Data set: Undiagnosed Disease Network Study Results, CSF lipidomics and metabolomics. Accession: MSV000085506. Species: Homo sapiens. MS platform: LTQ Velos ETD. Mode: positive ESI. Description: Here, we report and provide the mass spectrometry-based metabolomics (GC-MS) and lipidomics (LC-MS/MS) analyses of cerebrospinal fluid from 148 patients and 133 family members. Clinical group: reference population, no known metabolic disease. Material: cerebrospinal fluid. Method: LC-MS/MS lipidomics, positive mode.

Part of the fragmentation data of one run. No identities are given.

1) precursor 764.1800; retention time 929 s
{"ions": [[625.0330, 0.06], [641.0659, 0.05], [656.1696, 0.06], [657.0537, 0.37], [713.0761, 0.14], [729.0696, 0.20], [746.2088, 0.23], [747.0724, 1.00]]}

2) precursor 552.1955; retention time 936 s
{"ions": [[467.0423, 0.10], [470.3990, 0.42], [492.8789, 0.13], [494.0146, 0.10], [495.1546, 0.43], [496.3241, 1.00], [516.6213, 0.10], [533.4742, 0.10], [534.5840, 0.43], [535.4306, 0.68]]}

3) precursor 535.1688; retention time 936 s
{"ions": [[237.1553, 0.06], [281.0700, 0.16], [450.8254, 0.13], [478.3786, 0.10], [500.2428, 0.07], [503.1187, 0.28], [506.0539, 0.08], [517.4952, 0.09], [518.2206, 0.88], [519.1598, 1.00]]}

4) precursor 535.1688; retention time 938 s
{"ions": [[421.4636, 0.05], [450.0329, 0.07], [460.9352, 0.05], [475.2284, 0.06], [477.1302, 0.17], [478.0888, 0.05], [491.0363, 0.08], [517.1465, 1.00], [518.2320, 0.22], [526.9524, 0.09]]}

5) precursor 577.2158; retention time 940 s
{"ions": [[432.1021, 0.04], [502.9856, 0.05], [516.5190, 0.11], [517.1716, 1.00], [519.1573, 0.06], [534.1699, 0.05], [535.1319, 0.57], [559.4373, 0.14], [560.4423, 0.06], [568.9147, 0.06]]}

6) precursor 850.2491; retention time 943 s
{"ions": [[149.0447, 0.09], [223.0632, 0.11], [266.9991, 0.20], [281.0511, 0.37], [285.0095, 0.18], [299.0609, 0.14], [341.0173, 0.40], [355.0697, 1.00], [359.0278, 0.13], [429.0896, 0.09]]}

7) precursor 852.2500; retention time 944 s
{"ions": [[355.0861, 0.19], [356.0421, 0.13], [357.0215, 0.17], [371.1304, 0.08], [373.1224, 0.06], [445.1851, 0.07], [447.1432, 0.07], [505.1557, 0.08], [579.1353, 0.08], [817.0334, 1.00]]}

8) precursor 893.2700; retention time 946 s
{"ions": [[355.0889, 0.71], [607.4799, 1.00], [631.5623, 0.49], [661.3315, 0.38], [727.4891, 0.47], [746.5428, 0.49], [807.9628, 0.57], [819.8785, 0.39], [829.9689, 0.41], [875.8047, 0.55]]}

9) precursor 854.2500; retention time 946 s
{"ions": [[355.0679, 0.15], [356.0917, 0.14], [357.0381, 0.26], [358.1061, 0.12], [373.1638, 0.11], [431.0705, 0.07], [447.1919, 0.11], [579.1648, 0.07], [818.4827, 0.29], [819.2190, 1.00]]}

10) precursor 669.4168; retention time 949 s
{"ions": [[369.2502, 0.06], [557.3153, 0.06], [611.3366, 0.41], [613.3191, 1.00], [625.1686, 0.05], [651.5587, 0.08], [652.2871, 0.04]]}

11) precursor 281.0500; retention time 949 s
{"ions": [[168.1038, 0.18], [179.0983, 0.20], [206.2190, 0.89], [207.0916, 0.74], [221.1709, 0.16], [239.1313, 0.19], [255.0587, 0.12], [263.2570, 1.00], [265.0594, 0.13], [267.0187, 0.49]]}

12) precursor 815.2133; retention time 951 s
{"ions": [[355.1866, 0.21], [675.5220, 0.14], [697.5829, 1.00], [698.7477, 0.13], [699.6238, 0.24], [730.2580, 0.13], [756.6456, 0.18], [778.8876, 0.12], [796.7276, 0.28], [798.7582, 0.16]]}

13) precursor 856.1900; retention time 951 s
{"ions": [[357.1574, 0.24], [820.5722, 0.41], [821.2298, 1.00]]}

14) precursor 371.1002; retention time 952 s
{"ions": [[149.0448, 0.09], [266.9987, 1.00], [281.0508, 0.16], [285.0094, 0.95], [299.0608, 0.07], [355.0698, 0.56]]}

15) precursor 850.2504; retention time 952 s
{"ions": [[223.0632, 0.13], [225.0447, 0.08], [266.9990, 0.25], [281.0512, 0.31], [285.0097, 0.18], [299.0617, 0.09], [341.0181, 0.41], [355.0698, 1.00], [359.0281, 0.17], [429.0860, 0.09]]}

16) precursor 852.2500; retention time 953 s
{"ions": [[281.1226, 0.06], [355.0444, 0.24], [356.0317, 0.18], [357.0876, 0.18], [371.1204, 0.06], [431.0997, 0.08], [447.1544, 0.08], [505.1558, 0.11], [579.2316, 0.07], [817.0898, 1.00]]}

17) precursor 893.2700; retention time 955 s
{"ions": [[429.1049, 0.10], [446.9766, 0.11], [592.3817, 0.09], [607.4533, 1.00], [655.3574, 0.15], [699.7297, 0.11], [750.5214, 0.08], [808.6176, 0.07], [835.5255, 0.11], [837.5530, 0.21]]}

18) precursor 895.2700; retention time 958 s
{"ions": [[553.1584, 0.42], [607.4206, 0.49], [697.6982, 1.00], [759.5887, 0.34], [779.7920, 0.50], [810.5374, 0.39], [816.0251, 0.36], [836.5392, 0.43], [837.8143, 0.47], [859.7047, 0.52]]}

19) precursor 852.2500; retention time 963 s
{"ions": [[216.2651, 0.29], [221.2563, 0.28], [231.7526, 0.29], [362.3304, 0.30], [416.1784, 0.58], [551.3560, 0.34], [602.3203, 0.45], [618.2227, 0.28], [634.3506, 1.00], [727.6064, 0.33]]}

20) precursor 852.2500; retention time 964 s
{"ions": [[355.0406, 0.20], [356.0796, 0.14], [357.1187, 0.18], [507.3090, 0.13], [551.3297, 0.15], [602.3722, 0.14], [634.3686, 0.32], [815.7271, 0.14], [816.5146, 0.23], [817.2429, 1.00]]}

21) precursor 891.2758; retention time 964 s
{"ions": [[790.8203, 0.22], [805.7590, 0.81], [806.8085, 0.87], [831.4551, 1.00], [833.0482, 0.51], [833.9243, 0.36], [861.4071, 0.19], [872.7108, 0.28], [873.6730, 0.39], [876.9487, 0.20]]}

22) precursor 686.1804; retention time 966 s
{"ions": [[207.0322, 0.09], [223.0636, 0.59], [225.0428, 0.13], [266.9990, 0.13], [281.0510, 0.65], [285.0095, 0.12], [299.0616, 0.26], [341.0175, 0.16], [355.0699, 1.00], [429.0882, 0.17]]}

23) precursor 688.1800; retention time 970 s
{"ions": [[223.0635, 0.92], [224.0639, 0.25], [225.0583, 0.32], [281.0510, 0.83], [282.0513, 0.29], [283.0481, 0.48], [299.0609, 0.35], [355.0698, 0.94], [356.0702, 0.50], [357.0674, 1.00]]}

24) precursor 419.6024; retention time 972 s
{"ions": [[100.1119, 1.00], [119.1289, 0.09]]}

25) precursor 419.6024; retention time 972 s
{"ions": [[100.1072, 1.00], [347.2381, 0.16]]}

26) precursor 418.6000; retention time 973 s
{"ions": [[344.8995, 0.08], [347.4270, 1.00]]}

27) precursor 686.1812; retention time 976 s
{"ions": [[207.0326, 0.09], [223.0635, 0.60], [225.0428, 0.15], [266.9988, 0.13], [281.0510, 0.68], [285.0095, 0.12], [299.0617, 0.30], [341.0175, 0.17], [355.0699, 1.00], [429.0884, 0.19]]}

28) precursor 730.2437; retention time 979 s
{"ions": [[149.0448, 0.10], [223.0635, 0.16], [266.9989, 0.19], [281.0509, 0.30], [285.0095, 0.18], [299.0618, 0.12], [341.0174, 0.65], [355.0699, 1.00], [359.0283, 0.29], [429.0881, 0.18]]}

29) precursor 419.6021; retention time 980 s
{"ions": [[100.1119, 1.00], [119.1289, 0.11]]}

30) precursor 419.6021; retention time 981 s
{"ions": [[100.1061, 0.10], [345.5416, 0.09], [346.5169, 0.45], [419.6058, 1.00]]}

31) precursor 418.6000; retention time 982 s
{"ions": [[100.1155, 1.00]]}

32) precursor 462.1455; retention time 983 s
{"ions": [[147.0655, 0.06], [149.0447, 0.17], [341.0174, 0.28], [342.0176, 1.00], [359.0291, 0.12], [360.0287, 0.44], [430.0898, 0.27]]}

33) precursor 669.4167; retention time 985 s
{"ions": [[548.3792, 0.08], [557.3423, 0.04], [611.2785, 1.00], [612.4568, 0.06], [613.3560, 0.37], [651.4034, 0.05]]}

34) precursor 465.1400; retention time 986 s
{"ions": [[149.0456, 0.08], [151.0415, 0.07], [341.0160, 0.06], [342.0176, 0.24], [343.0151, 0.42], [344.0151, 1.00], [360.0262, 0.09], [361.0246, 0.15], [362.0262, 0.46], [432.0868, 0.30]]}

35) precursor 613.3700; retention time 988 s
{"ions": [[444.1799, 0.07], [445.1832, 0.10], [499.2418, 0.04], [500.2427, 0.49], [501.2455, 1.00], [556.3065, 0.06], [557.3087, 0.27]]}

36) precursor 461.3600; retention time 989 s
{"ions": [[99.0900, 0.52], [141.0923, 0.75], [149.0554, 0.05], [289.0561, 1.00], [303.3343, 0.72], [307.2588, 0.33], [321.2840, 0.33], [445.2445, 0.18]]}

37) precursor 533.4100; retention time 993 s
{"ions": [[273.2029, 0.37], [274.1843, 0.39], [275.1881, 0.19], [291.2007, 0.26], [292.1988, 0.28], [345.2782, 0.64], [346.2392, 0.99], [347.2091, 0.57], [514.3801, 1.00], [515.4093, 0.40]]}

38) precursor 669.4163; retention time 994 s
{"ions": [[311.1954, 0.08], [369.2718, 0.12], [531.8478, 0.08], [551.5160, 0.09], [609.3825, 0.17], [611.4348, 0.99], [613.3315, 1.00], [626.7159, 0.16], [643.7477, 0.16], [651.5488, 0.13]]}

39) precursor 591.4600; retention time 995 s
{"ions": [[385.2909, 0.19], [386.2780, 0.17], [387.2695, 0.21], [423.3189, 0.10], [530.1913, 0.12], [532.6439, 0.34], [533.4594, 0.85], [572.3981, 0.14], [573.3634, 1.00], [574.5095, 0.53]]}

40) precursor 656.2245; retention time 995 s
{"ions": [[237.1345, 0.17], [606.6260, 0.11], [607.2382, 1.00]]}

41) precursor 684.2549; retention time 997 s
{"ions": [[149.0448, 0.06], [221.0843, 0.09], [223.0635, 0.11], [266.9986, 0.19], [281.0508, 0.27], [285.0087, 0.14], [299.0621, 0.10], [341.0172, 0.19], [355.0698, 1.00], [359.0287, 0.06]]}

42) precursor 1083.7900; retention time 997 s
{"ions": [[553.3011, 1.00], [794.8058, 0.24], [828.3762, 0.30], [940.6332, 0.39], [965.6531, 0.42], [967.7092, 0.24], [998.8279, 0.24], [1025.8599, 0.26], [1065.5074, 0.29], [1066.8895, 0.44]]}

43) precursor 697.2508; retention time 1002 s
{"ions": [[349.2561, 0.17], [475.1093, 0.26], [534.8803, 0.45], [553.6241, 0.24], [599.8810, 0.20], [609.0735, 0.31], [612.7156, 0.29], [638.5632, 0.19], [679.4841, 1.00], [680.5534, 0.17]]}

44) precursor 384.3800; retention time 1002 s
{"ions": [[100.1000, 0.11], [311.3083, 0.49], [384.3830, 1.00]]}

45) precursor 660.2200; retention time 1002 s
{"ions": [[163.0603, 0.08], [237.0791, 0.92], [238.0798, 0.53], [239.0759, 1.00], [240.0768, 0.23], [241.0719, 0.12], [313.0960, 0.07]]}

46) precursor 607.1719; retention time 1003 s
{"ions": [[149.0446, 0.14], [163.0603, 1.00], [181.0707, 0.12], [207.0321, 0.10], [221.0840, 0.11], [225.0426, 0.13], [237.0791, 0.54], [281.0508, 0.35], [299.0616, 0.14], [311.0979, 0.22]]}

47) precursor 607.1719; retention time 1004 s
{"ions": [[133.1053, 0.06], [163.0096, 0.76], [237.1215, 1.00], [281.0712, 0.06], [311.0495, 0.71], [385.0661, 0.76], [551.3225, 0.11]]}

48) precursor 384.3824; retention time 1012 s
{"ions": [[100.0868, 0.12], [311.2830, 0.50], [384.3797, 1.00]]}

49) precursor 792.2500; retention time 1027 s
{"ions": [[281.0131, 0.11], [429.0477, 0.13], [431.1211, 0.21], [447.1096, 0.12], [503.2584, 0.19], [504.1580, 0.20], [505.0895, 0.51], [742.3902, 0.26], [743.2091, 1.00], [757.1954, 0.40]]}

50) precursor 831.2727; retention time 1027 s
{"ions": [[184.1665, 0.07], [687.2460, 0.09], [711.5500, 1.00], [712.5937, 0.08], [713.5076, 0.12], [771.5975, 0.12], [772.5670, 0.08], [773.4540, 0.10], [812.5934, 0.07], [813.8192, 0.09]]}

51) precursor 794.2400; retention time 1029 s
{"ions": [[373.1791, 0.07], [431.1233, 0.14], [432.0896, 0.08], [433.0600, 0.11], [447.1035, 0.08], [505.1417, 0.20], [506.1742, 0.16], [507.0934, 0.25], [745.0645, 1.00], [759.2498, 0.23]]}

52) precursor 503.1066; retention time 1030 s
{"ions": [[147.0654, 0.40], [149.0447, 0.67], [221.0839, 0.24], [281.0509, 1.00], [299.0615, 0.43], [326.9657, 0.32], [341.0171, 0.20], [344.9761, 0.24], [359.0292, 0.09], [415.0367, 0.40]]}

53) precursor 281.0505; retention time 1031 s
{"ions": [[139.0293, 0.15], [141.1020, 0.23], [207.0730, 1.00], [211.2558, 0.16], [221.1822, 0.26], [262.1748, 0.31], [262.9770, 0.30], [264.1964, 0.48], [265.0489, 0.18], [265.9405, 0.18]]}

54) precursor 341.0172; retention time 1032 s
{"ions": [[109.1179, 0.05], [123.1087, 0.05], [209.1318, 0.04], [285.3268, 0.19], [304.7271, 0.04], [325.0682, 1.00], [326.0331, 0.51], [326.9639, 0.09]]}

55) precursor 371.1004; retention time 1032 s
{"ions": [[149.0446, 0.07], [266.9989, 0.97], [281.0509, 0.15], [285.0096, 0.94], [299.0612, 0.05], [339.0375, 0.04], [355.0700, 1.00]]}

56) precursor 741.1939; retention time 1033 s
{"ions": [[281.1408, 0.37], [415.1661, 0.11], [429.0515, 0.46], [503.1349, 1.00], [519.2053, 0.09], [549.1034, 0.18], [637.0374, 0.17], [681.4965, 0.59], [682.6631, 0.26], [723.6016, 0.29]]}

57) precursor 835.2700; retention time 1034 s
{"ions": [[461.1768, 0.35], [616.5240, 0.46], [640.4363, 0.31], [676.6163, 0.64], [690.6534, 0.69], [693.5344, 0.60], [706.5071, 0.29], [718.5598, 0.51], [761.5686, 0.27], [777.5143, 1.00]]}

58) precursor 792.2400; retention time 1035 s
{"ions": [[429.0270, 0.18], [430.0939, 0.15], [431.1092, 0.28], [447.1510, 0.20], [503.0644, 0.27], [504.0010, 0.18], [505.1080, 0.48], [742.5205, 0.27], [743.1503, 1.00], [757.1914, 0.39]]}

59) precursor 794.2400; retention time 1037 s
{"ions": [[373.1717, 0.09], [431.1998, 0.10], [447.1663, 0.09], [505.1750, 0.16], [506.1178, 0.19], [507.1821, 0.23], [728.9691, 0.08], [743.9585, 0.15], [745.1285, 1.00], [759.2203, 0.34]]}

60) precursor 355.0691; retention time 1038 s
{"ions": [[267.0057, 1.00], [268.0858, 0.06], [268.9477, 0.09], [284.9658, 0.25], [339.0028, 0.08]]}

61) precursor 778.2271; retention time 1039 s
{"ions": [[146.9816, 0.23], [223.0630, 0.26], [266.9983, 0.19], [281.0511, 0.50], [285.0093, 0.16], [299.0622, 0.13], [341.0170, 0.43], [355.0695, 1.00], [359.0274, 0.14], [595.4678, 0.22]]}

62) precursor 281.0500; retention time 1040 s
{"ions": [[149.0350, 0.15], [150.0571, 0.10], [151.1291, 0.22], [205.1493, 0.20], [206.0375, 0.10], [207.1228, 0.93], [245.2882, 0.13], [246.3088, 0.12], [263.2708, 1.00], [264.2108, 0.39]]}

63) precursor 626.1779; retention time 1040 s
{"ions": [[147.0656, 0.14], [149.0448, 0.24], [163.0602, 0.19], [221.0840, 0.13], [237.0791, 0.37], [297.0457, 0.06], [400.9843, 1.00], [416.9796, 0.10], [418.9954, 0.19], [505.0508, 0.06]]}

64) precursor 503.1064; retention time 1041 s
{"ions": [[147.0657, 0.46], [149.0449, 0.70], [221.0846, 0.25], [281.0508, 1.00], [299.0615, 0.44], [326.9647, 0.32], [341.0168, 0.25], [344.9755, 0.20], [359.0294, 0.07], [415.0360, 0.48]]}

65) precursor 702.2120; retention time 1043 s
{"ions": [[184.1426, 0.13], [401.1614, 0.39], [402.3210, 0.41], [579.0728, 0.18], [595.1210, 1.00], [643.9279, 0.07], [651.2225, 0.08], [667.1441, 0.52], [683.6194, 0.10], [685.5336, 0.07]]}

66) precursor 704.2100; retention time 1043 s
{"ions": [[183.9775, 0.57], [595.4808, 0.15], [596.2535, 0.22], [597.2057, 1.00], [652.9736, 0.19], [669.2562, 0.49], [685.7016, 0.16], [686.4991, 0.10], [687.4163, 0.14], [695.8974, 0.20]]}

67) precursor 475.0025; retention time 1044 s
{"ions": [[141.1139, 0.51], [155.1042, 0.34], [169.1644, 0.31], [289.2973, 0.51], [303.1828, 0.33], [307.2240, 0.24], [317.1732, 0.47], [417.0954, 0.19], [458.9648, 1.00], [460.0022, 0.35]]}

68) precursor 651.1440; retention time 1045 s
{"ions": [[147.0656, 0.37], [149.0448, 0.61], [221.0843, 1.00], [225.0428, 0.19], [239.0949, 0.18], [281.0509, 0.20], [341.0175, 0.37], [355.0703, 0.27], [400.9846, 0.61], [475.0028, 0.31]]}

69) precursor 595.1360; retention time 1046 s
{"ions": [[147.0654, 0.18], [149.0448, 0.24], [163.0606, 0.23], [237.0798, 0.20], [379.1734, 0.14], [400.9878, 0.26], [401.9849, 0.39], [402.9830, 1.00], [420.9929, 0.18], [570.6660, 0.15]]}

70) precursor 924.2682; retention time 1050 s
{"ions": [[149.0446, 0.10], [223.0635, 0.12], [266.9988, 0.22], [281.0508, 0.30], [285.0092, 0.21], [299.0614, 0.15], [341.0174, 0.47], [355.0696, 1.00], [359.0282, 0.23], [429.0891, 0.12]]}

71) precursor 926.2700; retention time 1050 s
{"ions": [[266.9985, 0.29], [281.0505, 0.35], [285.0095, 0.20], [341.0178, 0.48], [342.0179, 0.26], [343.0139, 0.27], [355.0695, 1.00], [356.0698, 0.47], [357.0678, 0.51], [359.0291, 0.18]]}

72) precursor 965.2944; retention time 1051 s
{"ions": [[740.7064, 0.75], [825.4629, 0.31], [879.3104, 1.00], [880.3918, 0.70], [883.7260, 0.44], [906.9298, 0.50], [907.6558, 0.53], [922.7189, 0.32], [947.8175, 0.65], [948.6708, 0.30]]}

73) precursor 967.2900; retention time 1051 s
{"ions": [[619.4539, 0.22], [740.6940, 0.59], [741.5605, 0.34], [745.1754, 0.44], [771.9639, 0.32], [850.7258, 0.69], [851.6008, 0.70], [882.5541, 1.00], [906.7572, 0.27], [923.6465, 0.26]]}

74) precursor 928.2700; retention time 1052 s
{"ions": [[355.0801, 0.14], [356.0632, 0.10], [357.0612, 0.20], [373.1211, 0.07], [429.0583, 0.15], [430.0849, 0.14], [431.1138, 0.36], [432.1042, 0.18], [433.0939, 0.10], [893.0962, 1.00]]}

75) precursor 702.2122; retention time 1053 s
{"ions": [[184.0758, 0.24], [401.1997, 1.00], [402.1662, 0.46], [503.3737, 0.27], [594.9962, 0.19], [643.8974, 0.21], [667.0566, 0.16], [683.7454, 0.17], [684.6378, 0.34], [685.5095, 0.82]]}

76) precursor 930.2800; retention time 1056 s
{"ions": [[431.1319, 0.20], [433.1340, 0.19], [895.1060, 1.00]]}

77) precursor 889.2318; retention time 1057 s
{"ions": [[356.0751, 0.13], [429.0791, 0.51], [430.0439, 0.41], [804.5737, 1.00], [805.5944, 0.70], [830.4703, 0.20], [834.6422, 0.13], [840.5891, 0.16], [854.3928, 0.14], [872.3524, 0.15]]}

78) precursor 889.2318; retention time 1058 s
{"ions": [[340.9906, 0.08], [355.1533, 0.11], [429.0613, 0.15], [740.7354, 0.09], [804.6611, 1.00], [828.9630, 0.12], [830.8332, 0.11], [845.1512, 0.07], [852.7757, 0.07], [871.8400, 0.11]]}

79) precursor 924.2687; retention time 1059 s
{"ions": [[149.0446, 0.14], [223.0631, 0.14], [266.9986, 0.24], [281.0507, 0.39], [285.0096, 0.23], [299.0611, 0.15], [341.0174, 0.48], [355.0695, 1.00], [359.0279, 0.21], [429.0879, 0.10]]}

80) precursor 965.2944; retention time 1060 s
{"ions": [[353.2433, 0.72], [686.5842, 0.62], [711.1058, 0.34], [902.6081, 0.44], [905.4494, 0.47], [906.8776, 0.55], [907.7474, 0.53], [915.4267, 0.32], [928.7979, 0.42], [947.3041, 1.00]]}

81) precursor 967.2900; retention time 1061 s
{"ions": [[352.9377, 0.19], [371.0360, 0.32], [522.9599, 0.23], [651.4209, 0.33], [752.4048, 0.45], [778.6146, 0.40], [882.0358, 0.64], [882.9550, 1.00], [889.8043, 0.25], [923.7706, 0.22]]}

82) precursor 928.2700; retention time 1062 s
{"ions": [[357.1543, 0.17], [358.1465, 0.13], [429.1058, 0.17], [430.1719, 0.14], [431.1441, 0.35], [432.0682, 0.11], [433.0854, 0.11], [447.1859, 0.11], [892.3047, 0.20], [893.2479, 1.00]]}

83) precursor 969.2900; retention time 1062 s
{"ions": [[612.2096, 0.44], [783.8271, 0.31], [810.7861, 0.40], [821.5101, 0.36], [884.1688, 0.34], [909.5389, 1.00], [925.1821, 0.32], [926.6754, 0.56], [939.2078, 0.33], [951.2234, 0.32]]}

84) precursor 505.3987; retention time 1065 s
{"ions": [[281.1125, 0.28], [283.1022, 0.22], [420.8344, 0.28], [445.2034, 0.32], [447.1131, 0.50], [487.3277, 0.43], [488.3311, 0.24], [496.7251, 0.48], [497.4142, 0.24], [505.4057, 1.00]]}

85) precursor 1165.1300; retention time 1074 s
{"ions": [[1025.0321, 0.06], [1025.9813, 0.27], [1041.0695, 0.06], [1041.9967, 0.34], [1058.0055, 0.61], [1099.9741, 0.24], [1114.0071, 1.00], [1129.9833, 0.88], [1131.9412, 0.08], [1148.0286, 0.20]]}

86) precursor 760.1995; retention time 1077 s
{"ions": [[207.0323, 0.08], [223.0635, 0.42], [225.0429, 0.11], [266.9988, 0.18], [281.0510, 0.52], [285.0094, 0.17], [299.0616, 0.22], [341.0175, 0.18], [355.0698, 1.00], [429.0882, 0.11]]}

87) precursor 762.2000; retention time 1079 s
{"ions": [[223.0634, 0.66], [266.9988, 0.23], [281.0509, 0.69], [282.0511, 0.26], [283.0480, 0.34], [285.0093, 0.27], [299.0612, 0.28], [355.0697, 1.00], [356.0702, 0.55], [357.0673, 0.89]]}

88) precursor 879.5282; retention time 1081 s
{"ions": [[181.0262, 0.10], [313.1201, 0.18], [369.1828, 0.29], [391.2247, 0.20], [557.2073, 0.27], [579.3814, 1.00], [580.3851, 0.18], [613.2692, 0.54], [614.2734, 0.09], [669.3317, 0.29]]}

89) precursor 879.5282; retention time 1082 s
{"ions": [[579.4215, 1.00], [613.3451, 0.09], [669.3973, 0.26], [823.4939, 0.30]]}

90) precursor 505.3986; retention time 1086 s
{"ions": [[281.3397, 0.16], [283.1894, 0.29], [417.0619, 0.20], [429.3486, 0.12], [445.3293, 0.28], [447.3196, 0.22], [449.4898, 0.56], [487.2680, 0.33], [488.3888, 0.62], [497.1097, 1.00]]}

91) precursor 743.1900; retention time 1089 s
{"ions": [[565.1533, 0.05], [639.2254, 0.09], [682.5907, 0.06], [683.5135, 0.33], [684.5148, 0.17], [725.4271, 0.05], [726.4346, 0.12], [727.2120, 1.00]]}

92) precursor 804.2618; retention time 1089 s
{"ions": [[146.9817, 0.44], [184.0729, 0.49], [285.0150, 0.44], [444.2186, 1.00], [502.4984, 0.62], [520.5073, 0.69], [621.4854, 0.51], [682.4496, 0.66], [744.4818, 0.41], [745.4440, 0.96]]}

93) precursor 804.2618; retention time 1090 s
{"ions": [[281.0109, 0.19], [355.1040, 0.17], [371.0757, 0.20], [429.0807, 0.38], [445.1197, 0.17], [503.0471, 0.90], [741.0771, 1.00], [744.5441, 0.23], [745.4931, 0.62], [786.5433, 0.14]]}

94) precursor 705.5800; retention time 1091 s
{"ions": [[184.0730, 1.00], [185.0765, 0.27], [186.0774, 0.10]]}

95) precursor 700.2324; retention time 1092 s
{"ions": [[223.0634, 0.21], [266.9986, 0.18], [281.0508, 0.38], [285.0093, 0.18], [299.0616, 0.15], [341.0172, 0.32], [355.0696, 1.00], [359.0281, 0.15], [371.1015, 0.06], [429.0885, 0.09]]}

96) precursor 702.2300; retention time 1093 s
{"ions": [[223.0633, 0.21], [281.0508, 0.30], [283.0480, 0.15], [341.0169, 0.24], [342.0172, 0.12], [343.0149, 0.22], [355.0696, 0.81], [356.0698, 0.49], [357.0672, 1.00], [431.0858, 0.17]]}

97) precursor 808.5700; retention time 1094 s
{"ions": [[184.0161, 1.00], [185.0291, 0.24], [186.0343, 0.07], [726.5925, 0.11]]}

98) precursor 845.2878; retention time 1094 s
{"ions": [[146.9817, 0.11], [162.9555, 0.17], [264.2682, 0.44], [265.2706, 0.08], [367.1931, 0.05], [542.4901, 0.96], [666.4825, 1.00], [725.5574, 0.22], [785.4538, 0.07], [786.4506, 0.06]]}

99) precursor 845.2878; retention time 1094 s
{"ions": [[264.2887, 0.06], [502.4334, 0.06], [520.4617, 0.06], [725.5896, 1.00], [726.5328, 0.05], [785.4374, 0.53], [786.4638, 0.38]]}

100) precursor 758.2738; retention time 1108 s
{"ions": [[149.0447, 0.06], [184.0731, 1.00], [223.0634, 0.08], [266.9988, 0.10], [281.0508, 0.15], [285.0092, 0.09], [341.0172, 0.36], [355.0696, 0.51], [359.0281, 0.17], [429.0880, 0.11]]}

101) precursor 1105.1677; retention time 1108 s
{"ions": [[967.0102, 0.50], [982.9825, 0.15], [999.0809, 0.11], [1020.8149, 0.13], [1041.1973, 0.12], [1046.8748, 0.21], [1048.3573, 0.10], [1055.1368, 0.90], [1070.5005, 0.39], [1071.2408, 1.00]]}

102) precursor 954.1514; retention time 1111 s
{"ions": [[147.0655, 0.34], [149.0447, 0.59], [221.0841, 0.29], [400.9844, 0.32], [460.9512, 0.42], [534.9695, 0.37], [594.9362, 0.53], [654.9036, 0.45], [728.9221, 1.00], [742.9737, 0.21]]}

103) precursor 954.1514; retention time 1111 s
{"ions": [[817.0356, 0.12], [831.0291, 0.09], [905.0594, 1.00], [921.0102, 0.24], [936.9847, 0.06]]}

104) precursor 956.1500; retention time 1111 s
{"ions": [[147.0654, 0.44], [149.0447, 0.69], [221.0842, 0.28], [400.9842, 0.20], [460.9499, 0.22], [536.9683, 0.29], [596.9344, 0.49], [656.9026, 0.42], [729.9203, 0.34], [730.9210, 1.00]]}

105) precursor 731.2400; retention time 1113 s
{"ions": [[184.0731, 1.00], [185.0766, 0.14], [237.0791, 0.39], [238.0797, 0.14]]}

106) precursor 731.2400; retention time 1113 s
{"ions": [[184.0767, 0.22], [237.0332, 0.10], [238.0502, 0.05], [681.4285, 0.20], [682.1653, 1.00]]}

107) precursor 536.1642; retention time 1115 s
{"ions": [[147.0658, 0.21], [149.0449, 0.34], [221.0845, 0.13], [223.0637, 0.10], [281.0511, 1.00], [299.0618, 0.42], [326.9660, 0.14], [341.0179, 0.16], [344.9766, 0.10], [415.0369, 0.46]]}

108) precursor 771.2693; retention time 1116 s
{"ions": [[184.1526, 0.13], [683.0654, 0.05], [711.4366, 1.00], [712.5129, 0.55], [713.3762, 0.05], [753.0416, 0.09]]}

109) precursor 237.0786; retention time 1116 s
{"ions": [[99.0970, 0.20], [105.1201, 0.36], [137.0913, 0.13], [141.0862, 0.17], [159.1533, 0.18], [171.1093, 0.14], [177.1773, 0.45], [207.1223, 0.33], [218.1766, 0.39], [219.1647, 1.00]]}

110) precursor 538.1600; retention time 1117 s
{"ions": [[147.0654, 0.32], [149.0447, 0.55], [281.0509, 0.89], [282.0511, 0.42], [283.0480, 1.00], [299.0612, 0.34], [301.0588, 0.43], [328.9630, 0.18], [343.0151, 0.20], [417.0344, 0.77]]}

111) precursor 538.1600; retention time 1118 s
{"ions": [[281.0292, 0.09], [281.9881, 0.05], [283.0117, 0.11], [505.0384, 0.37], [520.1672, 0.06], [521.0787, 1.00]]}

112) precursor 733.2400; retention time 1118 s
{"ions": [[184.0555, 0.34], [237.0646, 0.06], [683.3924, 0.18], [684.1783, 1.00]]}

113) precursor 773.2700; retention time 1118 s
{"ions": [[309.3425, 0.11], [486.2995, 0.13], [515.1533, 0.09], [633.6139, 0.12], [653.5396, 0.56], [664.8475, 0.16], [714.2684, 0.22], [717.4449, 0.18], [742.9328, 0.27], [756.6404, 1.00]]}

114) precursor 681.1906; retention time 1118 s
{"ions": [[149.0448, 0.07], [163.0604, 0.29], [221.0843, 0.09], [225.0431, 0.04], [237.0792, 1.00], [281.0510, 0.14], [299.0617, 0.06], [311.0982, 0.05], [355.0700, 0.06]]}

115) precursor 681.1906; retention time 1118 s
{"ions": [[163.0322, 0.14], [207.0329, 0.06], [237.0164, 1.00], [311.0376, 0.12], [385.1005, 0.11], [459.0872, 0.09]]}

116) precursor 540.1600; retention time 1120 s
{"ions": [[149.0448, 0.37], [151.0414, 0.27], [281.0509, 0.26], [282.0513, 0.27], [283.0482, 1.00], [284.0485, 0.32], [285.0453, 0.36], [301.0587, 0.44], [417.0350, 0.22], [419.0323, 0.58]]}

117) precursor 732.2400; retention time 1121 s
{"ions": [[184.0732, 1.00], [237.0791, 0.89], [238.0797, 0.24], [239.0758, 0.30], [311.0982, 0.04]]}

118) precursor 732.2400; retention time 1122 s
{"ions": [[184.0289, 0.18], [237.0338, 0.07], [682.5090, 0.12], [683.1556, 1.00]]}
